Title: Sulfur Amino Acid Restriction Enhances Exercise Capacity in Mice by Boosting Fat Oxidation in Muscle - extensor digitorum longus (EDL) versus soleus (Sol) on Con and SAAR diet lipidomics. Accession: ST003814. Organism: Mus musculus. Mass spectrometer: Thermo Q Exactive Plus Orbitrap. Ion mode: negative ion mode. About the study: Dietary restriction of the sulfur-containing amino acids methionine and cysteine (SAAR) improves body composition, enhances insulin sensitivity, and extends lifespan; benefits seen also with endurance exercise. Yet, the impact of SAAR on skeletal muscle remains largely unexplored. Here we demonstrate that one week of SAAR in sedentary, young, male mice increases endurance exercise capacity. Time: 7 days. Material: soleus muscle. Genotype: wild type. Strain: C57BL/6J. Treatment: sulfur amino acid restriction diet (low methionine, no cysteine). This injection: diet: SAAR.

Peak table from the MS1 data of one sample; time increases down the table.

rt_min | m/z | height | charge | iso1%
15.40 | 771.521 | 1.0e6 | 1 | 64
15.40 | 679.637 | 9.1e5 | 1 | 54
15.40 | 889.701 | 6.3e5 | 1 | 55
15.40 | 882.668 | 4.1e5 | 1 | 59
15.40 | 757.611 | 4.0e5 | - | -
15.40 | 885.642 | 2.9e5 | - | -
15.40 | 791.713 | 2.7e5 | - | -
15.40 | 682.610 | 1.7e5 | - | -
15.40 | 978.641 | 1.4e5 | - | -
15.40 | 460.330 | 1.4e5 | - | -
15.40 | 953.685 | 1.4e5 | - | -
15.40 | 981.705 | 1.3e5 | - | -
15.40 | 684.599 | 1.3e5 | - | -
15.40 | 938.551 | 1.3e5 | - | -
15.40 | 553.405 | 1.2e5 | - | -
15.42 | 749.559 | 7.5e5 | - | -
15.42 | 647.635 | 5.0e5 | 1 | 56
15.42 | 816.570 | 1.6e5 | - | -
15.42 | 629.573 | 1.6e5 | - | -
15.42 | 761.924 | 1.4e5 | - | -
15.42 | 881.647 | 1.3e5 | - | -
15.44 | 677.435 | 9.0e5 | 1 | 50
15.44 | 832.548 | 6.3e5 | 1 | 51
15.47 | 826.557 | 5.9e5 | 1 | 52
15.47 | 763.717 | 4.1e5 | 1 | 50
15.47 | 747.520 | 3.8e5 | - | -
15.47 | 609.559 | 3.7e5 | - | -
15.47 | 467.303 | 1.7e5 | - | -
15.47 | 884.638 | 1.6e5 | - | -
15.47 | 223.028 | 1.5e5 | - | -
15.49 | 529.426 | 1.0e6 | 1 | 35
15.49 | 678.530 | 8.7e5 | 1 | 35
15.49 | 610.541 | 6.7e5 | 1 | 49
15.49 | 624.070 | 1.9e5 | - | -
15.49 | 625.063 | 1.6e5 | - | -
15.49 | 647.575 | 1.6e5 | - | -
15.49 | 650.554 | 1.4e5 | - | -
15.49 | 730.568 | 1.3e5 | - | -
15.51 | 954.642 | 2.8e5 | 1 | 63
15.51 | 653.527 | 2.3e5 | 1 | 56
